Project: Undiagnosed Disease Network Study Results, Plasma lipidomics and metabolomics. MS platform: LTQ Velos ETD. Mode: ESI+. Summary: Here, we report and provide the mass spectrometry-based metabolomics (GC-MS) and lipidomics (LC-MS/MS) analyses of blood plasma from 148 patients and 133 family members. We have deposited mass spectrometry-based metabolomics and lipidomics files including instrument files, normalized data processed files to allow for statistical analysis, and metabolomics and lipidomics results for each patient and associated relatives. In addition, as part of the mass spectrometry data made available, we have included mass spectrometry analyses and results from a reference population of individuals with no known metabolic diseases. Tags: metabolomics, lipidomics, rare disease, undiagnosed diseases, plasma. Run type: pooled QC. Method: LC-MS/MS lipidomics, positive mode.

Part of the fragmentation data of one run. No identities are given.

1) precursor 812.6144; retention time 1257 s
MAJOR (25-100%):
184.0524	752.6229
MODERATE (5-25%):
628.6983	751.6753	753.6495
MINOR (0-5%):
185.1958	627.7766

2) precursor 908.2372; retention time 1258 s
MAJOR (25-100%):
281.0517	285.0102	299.0624	341.0187	355.0707	359.0292
MODERATE (5-25%):
223.0641	225.0434	266.9995	502.3302

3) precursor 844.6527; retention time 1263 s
MAJOR (25-100%):
786.6753
MODERATE (5-25%):
184.0881	785.6333
MINOR (0-5%):
502.4431	550.5243	659.7006	661.5583	702.3429

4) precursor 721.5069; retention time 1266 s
MAJOR (25-100%):
184.0736	185.0772
MODERATE (5-25%):
280.3004	562.4924
MINOR (0-5%):
137.1130	145.0258	231.2616	287.3177	362.6973	657.8464

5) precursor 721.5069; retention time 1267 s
MAJOR (25-100%):
184.1250	185.1534	597.6230	663.5626
MODERATE (5-25%):
186.1552	464.3081	615.9468	633.5378	703.6497	704.5832

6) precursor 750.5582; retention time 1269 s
MAJOR (25-100%):
184.0425	625.5884	626.6014
MODERATE (5-25%):
185.0553	364.3164	390.3107	392.3487	663.6326	706.5223	707.6194

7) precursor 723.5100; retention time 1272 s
MAJOR (25-100%):
184.0453	598.7199	599.5442	625.5048	663.3969	664.4800	705.5347	706.5996
MODERATE (5-25%):
186.1843	714.4991

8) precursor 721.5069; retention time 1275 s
MAJOR (25-100%):
184.0737	185.0774
MODERATE (5-25%):
186.0782
MINOR (0-5%):
125.0000

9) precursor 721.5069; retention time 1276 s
MAJOR (25-100%):
184.0643	185.1257	721.5135
MODERATE (5-25%):
186.0959
MINOR (0-5%):
187.1515	479.3472	480.2881	597.6677	663.6450	703.5574

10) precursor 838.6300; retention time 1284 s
MAJOR (25-100%):
184.0345
MODERATE (5-25%):
185.0576	778.6255	779.6287
MINOR (0-5%):
186.0646	654.6573	777.7090

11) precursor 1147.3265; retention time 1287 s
MAJOR (25-100%):
429.1475	1112.2014
MODERATE (5-25%):
341.0916	355.1317	356.0969	430.1185	504.0085	577.2999	1095.6378	1111.0315

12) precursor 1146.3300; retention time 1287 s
MAJOR (25-100%):
355.1167	429.0672	1110.8828	1111.5107
MODERATE (5-25%):
341.0371	371.1558	445.1603	503.0753	1095.1854	1109.6302

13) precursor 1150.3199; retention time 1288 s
MAJOR (25-100%):
1114.8016	1115.4333
MODERATE (5-25%):
302.1325	429.1929	430.0837	505.2470	877.2463	1063.7297	1107.7850	1113.9117

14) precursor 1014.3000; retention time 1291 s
MAJOR (25-100%):
429.0696	965.1419
MODERATE (5-25%):
355.0499	430.0844	431.0706	503.0800	504.0892	505.2092	963.7047	979.3695

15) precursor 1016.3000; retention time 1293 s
MAJOR (25-100%):
431.0392	505.0975	966.5042	967.2573	981.2694
MODERATE (5-25%):
357.0737	430.1700	432.2170	506.1397	507.1273

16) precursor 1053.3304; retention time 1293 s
MAJOR (25-100%):
283.3360	528.3335	631.4702	753.6115	768.8486	895.9144	925.0186	1019.6355	1034.6863	1035.6750

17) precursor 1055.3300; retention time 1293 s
MAJOR (25-100%):
838.5946	845.8626	953.9098	981.3322	996.4176	997.8150	1007.1740	1025.8077	1037.1716	1037.8350

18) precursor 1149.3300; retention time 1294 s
MAJOR (25-100%):
355.0694	430.2279	1114.5968
MODERATE (5-25%):
285.9002	356.7044	358.2759	429.1599	538.3416	823.6685	1113.8636

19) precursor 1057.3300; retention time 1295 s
MAJOR (25-100%):
470.3286	521.6035	769.7897	788.6916	833.5588	835.8312	968.6973	997.6852	999.7907	1039.7964

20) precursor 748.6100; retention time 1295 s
MAJOR (25-100%):
184.0616
MODERATE (5-25%):
185.0777	186.0592

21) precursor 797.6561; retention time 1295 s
MAJOR (25-100%):
184.0608
MODERATE (5-25%):
737.6356	738.6422	779.7691
MINOR (0-5%):
185.0799	755.6014

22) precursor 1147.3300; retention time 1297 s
MAJOR (25-100%):
354.9995	429.0881	430.2800	503.0269	795.6991	896.6871	1058.6912	1111.8461	1112.4515	1128.9017

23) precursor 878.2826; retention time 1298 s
MAJOR (25-100%):
829.3123
MODERATE (5-25%):
237.1023	828.6576
MINOR (0-5%):
311.1307	607.2147

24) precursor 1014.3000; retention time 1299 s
MAJOR (25-100%):
429.0791	431.1335	505.2449	965.2643
MODERATE (5-25%):
355.1959	356.1133	371.0948	430.2245	503.0267	979.4490

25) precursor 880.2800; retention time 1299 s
MAJOR (25-100%):
237.0797	238.0804
MODERATE (5-25%):
239.0764	311.0991
MINOR (0-5%):
163.0607	223.0640	312.0999	313.0963

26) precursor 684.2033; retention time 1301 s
MAJOR (25-100%):
149.0452	221.0850	225.0435	341.0187	355.0710	359.0292	429.0895
MODERATE (5-25%):
281.0518	285.0102	400.9857

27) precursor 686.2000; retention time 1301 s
MAJOR (25-100%):
149.0452	221.0848	341.0183	342.0188	343.0161	355.0706	357.0684	359.0291	361.0268	431.0878

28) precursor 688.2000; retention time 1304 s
MAJOR (25-100%):
149.0451	221.0849	223.0808	341.0185	342.0186	343.0165	344.0160	357.0685	361.0268	362.0273

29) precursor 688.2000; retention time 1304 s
MAJOR (25-100%):
430.1051	431.1144	432.0939	433.0615
MODERATE (5-25%):
343.0072	356.0741	357.0664	358.0566	359.0640	429.0928

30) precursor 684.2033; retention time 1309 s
MAJOR (25-100%):
149.0452	221.0849	225.0436	341.0186	355.0709	359.0292	429.0894
MODERATE (5-25%):
281.0516	285.0102	400.9858

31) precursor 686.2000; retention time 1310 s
MAJOR (25-100%):
149.0451	221.0847	225.0435	341.0183	342.0185	343.0160	355.0705	357.0685	359.0293	361.0267

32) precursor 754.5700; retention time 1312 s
MAJOR (25-100%):
362.3220	392.3475	393.3240	394.3041	736.6371
MODERATE (5-25%):
361.2989	363.2726	735.6454

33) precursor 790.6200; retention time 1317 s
MAJOR (25-100%):
184.0785
MODERATE (5-25%):
185.0085	747.4828
MINOR (0-5%):
186.0036

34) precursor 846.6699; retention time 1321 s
MAJOR (25-100%):
788.6836
MODERATE (5-25%):
184.0441	661.6281	787.7581
MINOR (0-5%):
816.9519	829.6902	846.6758

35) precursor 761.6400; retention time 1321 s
MAJOR (25-100%):
184.0593	185.0596
MODERATE (5-25%):
186.0774	743.7078

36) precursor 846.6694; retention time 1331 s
MAJOR (25-100%):
184.0735	787.5634
MODERATE (5-25%):
146.9816	476.1243	605.4816	641.5851	646.0173	663.5701	813.9937
MINOR (0-5%):
526.6274

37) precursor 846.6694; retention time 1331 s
MAJOR (25-100%):
661.8079	787.6991	788.7189
MODERATE (5-25%):
816.4835	828.9322	829.7891	833.8334
MINOR (0-5%):
663.7307	786.6216	837.1816

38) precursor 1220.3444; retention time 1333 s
MAJOR (25-100%):
355.0557	356.1225	429.0567	430.0941	503.0771	1185.1982	1185.8497	1186.4944
MODERATE (5-25%):
281.1540	1170.3779

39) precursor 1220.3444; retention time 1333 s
MAJOR (25-100%):
355.1147	429.1147	503.1180	1185.2211
MODERATE (5-25%):
281.0938	341.0335	445.2135	785.7859	1169.4305	1184.0854

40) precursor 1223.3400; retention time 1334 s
MAJOR (25-100%):
817.9161	830.9414	1188.3341
MODERATE (5-25%):
788.4094	818.6633	831.7524	909.4619	922.4003	1187.2954
MINOR (0-5%):
355.2033

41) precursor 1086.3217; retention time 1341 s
MAJOR (25-100%):
355.0805	429.0561	503.0668	1036.6039	1037.2802	1051.2472
MODERATE (5-25%):
281.0378	371.0722	445.0604	577.0531

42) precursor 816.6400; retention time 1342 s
MAJOR (25-100%):
184.0609
MODERATE (5-25%):
185.0373	186.0545	773.4646
MINOR (0-5%):
757.6208	797.7875

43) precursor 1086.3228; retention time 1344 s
MAJOR (25-100%):
355.0996	1039.1759
MODERATE (5-25%):
356.1419	357.1828	429.1698	430.1398	431.1135	503.2307	504.2601	1053.2107

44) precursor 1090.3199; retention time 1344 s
MAJOR (25-100%):
1040.4185	1041.3214	1055.2931
MODERATE (5-25%):
355.0522	356.0708	357.1343	429.1804	430.1608	431.1354	505.1154

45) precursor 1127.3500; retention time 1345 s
MAJOR (25-100%):
459.9856	498.5688	587.2369	801.9965	883.2867	952.8444	984.6011	1051.3594	1109.0198	1109.9595

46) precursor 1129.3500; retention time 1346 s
MAJOR (25-100%):
498.3640	812.0844	815.6369	833.9332	854.5844	914.6367	1069.7889	1077.8265	1095.1427	1111.2134

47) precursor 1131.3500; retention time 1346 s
MAJOR (25-100%):
751.4374	810.7165	818.6435	819.6943	937.7122	983.3455	1071.0043	1071.8165	1102.7877	1115.0486

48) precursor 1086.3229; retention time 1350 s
MAJOR (25-100%):
355.0583	429.0795	503.0450	1036.5514	1037.2618	1051.2354	1069.1033
MODERATE (5-25%):
577.0313	1035.5969	1053.2117

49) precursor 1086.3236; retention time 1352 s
MAJOR (25-100%):
355.1304	1038.6509	1039.2676	1053.2252	1055.1140	1071.0978
MODERATE (5-25%):
356.1262	431.1900	503.1004	504.1678

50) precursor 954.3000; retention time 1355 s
MAJOR (25-100%):
237.0797
MODERATE (5-25%):
238.0805	239.0763	311.0988
MINOR (0-5%):
163.0607	207.0688	223.0640

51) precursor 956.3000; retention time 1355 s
MAJOR (25-100%):
237.0798	238.0806	239.0766
MODERATE (5-25%):
240.0779
MINOR (0-5%):
163.0608	223.0638	241.0729	311.0987	312.0994	313.0958

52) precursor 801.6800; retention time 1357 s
MAJOR (25-100%):
184.0566
MODERATE (5-25%):
185.0222	782.7141	783.7009
MINOR (0-5%):
186.0457

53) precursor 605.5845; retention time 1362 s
MAJOR (25-100%):
299.2649	346.3426	570.5867	588.5339
MINOR (0-5%):
300.2662	345.3892	569.7034	586.8015

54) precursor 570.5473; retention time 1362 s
MAJOR (25-100%):
225.2097	272.3128	299.2772
MODERATE (5-25%):
123.1427	135.1472	137.1223	149.0907	254.2946	328.3564	553.4965

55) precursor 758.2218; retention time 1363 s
MAJOR (25-100%):
149.0452	221.0849	225.0435	281.0517	299.0624	341.0187	355.0710	359.0293	415.0377
MODERATE (5-25%):
429.0894

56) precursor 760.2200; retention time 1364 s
MAJOR (25-100%):
149.0452	221.0849	225.0435	281.0515	283.0487	299.0623	341.0183	343.0165	359.0292	417.0355

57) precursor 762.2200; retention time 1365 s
MAJOR (25-100%):
149.0452	221.0847	281.0516	282.0522	283.0489	299.0625	301.0593	343.0164	361.0271	417.0358

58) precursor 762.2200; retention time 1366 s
MAJOR (25-100%):
281.0598	282.0748	283.0897	431.1549	432.1232	433.1171	505.1621	506.1888	507.1566	638.7031

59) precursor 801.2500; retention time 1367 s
MAJOR (25-100%):
184.0799
MODERATE (5-25%):
185.0644	782.7952
MINOR (0-5%):
783.8115

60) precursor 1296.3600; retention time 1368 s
MAJOR (25-100%):
429.2122	1261.2366
MODERATE (5-25%):
355.1896	357.2141	430.1611	446.1248	503.1424	504.1982	1259.3905	1260.2402

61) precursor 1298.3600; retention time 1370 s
MAJOR (25-100%):
355.1851	431.1396	1262.5691	1263.4452
MODERATE (5-25%):
356.0650	429.1653	430.2530	446.2463	1039.0040	1261.3408

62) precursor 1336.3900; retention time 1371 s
MAJOR (25-100%):
821.6752	873.2288	1123.6674	1156.9226	1236.6997	1317.9524	1318.8290
MODERATE (5-25%):
456.0451	1205.8602

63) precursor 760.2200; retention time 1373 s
MAJOR (25-100%):
149.0450	184.0736	221.0848	281.0512	283.0490	299.0621	301.0591	341.0182	359.0286	417.0349

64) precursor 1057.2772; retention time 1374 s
MAJOR (25-100%):
355.0944	356.1829	357.1324	371.0860	372.1313	373.1489	429.1162	431.0855	445.1260	447.2072

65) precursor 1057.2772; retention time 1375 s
MAJOR (25-100%):
281.0338	341.0374	355.1219	356.1438	371.0754	372.1286	429.0499	430.1885	445.0980	446.1304

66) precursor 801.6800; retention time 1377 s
MAJOR (25-100%):
184.0427
MODERATE (5-25%):
185.0306	782.7175	783.7432	801.6810
MINOR (0-5%):
186.0908

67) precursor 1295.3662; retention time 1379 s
MAJOR (25-100%):
355.1253	429.0951	1245.3418	1261.1342
MODERATE (5-25%):
341.1097	430.1665	431.2297	1144.9141	1266.7246	1278.4514

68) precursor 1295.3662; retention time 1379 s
MAJOR (25-100%):
355.0319	429.1266	1260.2767	1277.2119
MODERATE (5-25%):
356.0567	503.0797	1244.3530	1252.6401	1258.8535	1278.2133

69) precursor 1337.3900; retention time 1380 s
MAJOR (25-100%):
1319.9568	1337.4025
MODERATE (5-25%):
846.7004	877.6335	996.5969	1103.7651	1156.9166	1203.9576	1234.9442	1244.1732

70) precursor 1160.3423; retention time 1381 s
MAJOR (25-100%):
355.1060	429.1736	430.0805	1111.2235	1112.2384	1126.3783
MODERATE (5-25%):
356.2679	371.0718	577.3099	1110.6040

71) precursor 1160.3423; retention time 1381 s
MAJOR (25-100%):
355.1784	429.0165	503.1779	1110.5344	1111.3870
MODERATE (5-25%):
281.0892	371.0549	519.1620	1109.5619	1125.2783

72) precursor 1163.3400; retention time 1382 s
MAJOR (25-100%):
356.1356	1113.5383	1114.3634	1128.4579
MODERATE (5-25%):
355.1419	429.1006	430.1197	431.1549	432.1435	1145.2142

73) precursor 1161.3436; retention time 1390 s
MAJOR (25-100%):
281.0647	299.1464	355.1258	430.1871	431.2081	1097.2944	1111.9314	1112.9393	1113.5665	1145.3025

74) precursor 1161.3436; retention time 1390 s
MAJOR (25-100%):
341.1791	355.0802	356.2272	369.1946	429.1394	877.7829	878.5493	1010.8329	1112.4203	1126.1133

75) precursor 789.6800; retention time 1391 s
MAJOR (25-100%):
184.0631
MODERATE (5-25%):
185.0000	770.7036	771.7964
MINOR (0-5%):
186.0135

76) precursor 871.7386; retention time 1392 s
MAJOR (25-100%):
688.6641	812.6657	813.6517	853.7153
MODERATE (5-25%):
633.4487	687.6333	689.7005	811.8708	823.0249	854.6937

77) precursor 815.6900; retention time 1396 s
MAJOR (25-100%):
184.0134	185.0484	797.7490
MODERATE (5-25%):
186.0343
MINOR (0-5%):
797.1246	806.4019

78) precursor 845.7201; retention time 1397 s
MAJOR (25-100%):
183.9993	630.6954	815.9863	816.7870	827.8716	836.4205	837.2996
MODERATE (5-25%):
531.0424	631.6755	662.4381

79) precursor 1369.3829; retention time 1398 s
MAJOR (25-100%):
355.0710	356.1089	429.0497	430.0778	431.1992	503.0510	1333.3937	1334.5632	1335.3372
MODERATE (5-25%):
357.1991

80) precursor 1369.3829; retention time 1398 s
MAJOR (25-100%):
355.1301	429.0950	503.0935	1333.4852	1334.3319
MODERATE (5-25%):
341.0715	356.1290	429.9966	504.1895	1331.9110

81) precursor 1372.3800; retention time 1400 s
MAJOR (25-100%):
1336.0743	1337.3185
MODERATE (5-25%):
355.1089	356.1422	357.0575	429.0988	430.2239	432.2639	503.2573	505.1526

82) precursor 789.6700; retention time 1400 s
MAJOR (25-100%):
184.0696
MODERATE (5-25%):
185.0639	770.7451	771.7133
MINOR (0-5%):
186.0681

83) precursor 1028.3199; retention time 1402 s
MAJOR (25-100%):
237.0796
MODERATE (5-25%):
223.0643	238.0801	239.0764	311.0967
MINOR (0-5%):
163.0602	207.0686

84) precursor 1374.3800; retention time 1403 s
MAJOR (25-100%):
108.8872	180.0457	572.1378	649.4379	665.8111	734.6837	837.3843	916.5976	1288.7131	1302.4028

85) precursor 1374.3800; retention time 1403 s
MAJOR (25-100%):
355.1387	357.1441	1337.3173	1338.8901	1339.5503
MODERATE (5-25%):
431.2309	432.2039	433.1165	869.8676	1223.4966

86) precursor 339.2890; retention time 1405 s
MAJOR (25-100%):
247.2929	265.2779
MODERATE (5-25%):
95.1187	97.1270	109.0955	121.0938	135.1128	149.1469	163.1429	321.2682

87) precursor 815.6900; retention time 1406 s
MAJOR (25-100%):
184.0737	797.8074
MODERATE (5-25%):
185.0963	186.0710
MINOR (0-5%):
796.8524

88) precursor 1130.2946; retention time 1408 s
MAJOR (25-100%):
266.9991	281.0518	285.0098	341.0176	355.0706	359.0288
MODERATE (5-25%):
149.0452	223.0636	225.0428	299.0624

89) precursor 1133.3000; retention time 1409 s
MAJOR (25-100%):
355.0591	356.0648	357.0374	371.1048	372.1549	373.1043	429.1458	445.1548	446.1547	447.1363

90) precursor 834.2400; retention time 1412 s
MAJOR (25-100%):
149.0451	221.0848	225.0433	281.0516	285.0101	299.0622	355.0708	356.0713	357.0684
MODERATE (5-25%):
341.0184

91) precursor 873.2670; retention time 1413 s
MAJOR (25-100%):
813.7335	814.7184	854.7620	855.5776	856.6942
MODERATE (5-25%):
613.5565	686.5311	689.6312	812.7076	843.5469

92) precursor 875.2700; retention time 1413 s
MAJOR (25-100%):
184.1544	815.7063	816.7607
MODERATE (5-25%):
300.0045	549.6442	575.6512	692.6818	844.0782	856.6912	858.0789

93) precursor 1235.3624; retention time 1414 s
MAJOR (25-100%):
356.1745	429.2036	430.2221	504.2050	1186.3925	1187.3292	1201.4786
MODERATE (5-25%):
355.1974	431.1300	503.3071

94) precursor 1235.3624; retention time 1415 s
MAJOR (25-100%):
355.1448	429.2340	1186.2462
MODERATE (5-25%):
503.1458	504.1447	577.9807	828.2401	834.3984	948.3855	1200.5000

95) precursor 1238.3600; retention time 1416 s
MAJOR (25-100%):
431.1270	1188.5669	1189.4583	1203.4364
MODERATE (5-25%):
343.1353	355.2486	357.1651	429.1257	430.1362	1220.7196

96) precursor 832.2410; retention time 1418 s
MAJOR (25-100%):
149.0452	221.0849	281.0516	299.0624	355.0708
MODERATE (5-25%):
225.0435	285.0102	341.0187	359.0291	415.0376

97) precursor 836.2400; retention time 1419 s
MAJOR (25-100%):
184.0736	357.0687	652.6017	653.6056	776.5953
MODERATE (5-25%):
146.9819	149.0451	221.0843	355.0713	356.0711

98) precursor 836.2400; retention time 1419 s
MAJOR (25-100%):
357.0845	776.6671	777.6659
MODERATE (5-25%):
283.1153	355.0784	356.0654	358.0602	359.0543	504.8955
MINOR (0-5%):
281.0457

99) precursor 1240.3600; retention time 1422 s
MAJOR (25-100%):
833.7589	840.2656	1191.3304	1222.0138
MODERATE (5-25%):
834.7103	1176.9711	1179.9952	1180.7952	1205.1986	1222.8556

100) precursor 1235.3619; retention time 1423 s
MAJOR (25-100%):
821.1874	822.0638	835.1877	836.1985	927.3540	1187.2792
MODERATE (5-25%):
355.1859	801.8257	1186.5148	1201.5198
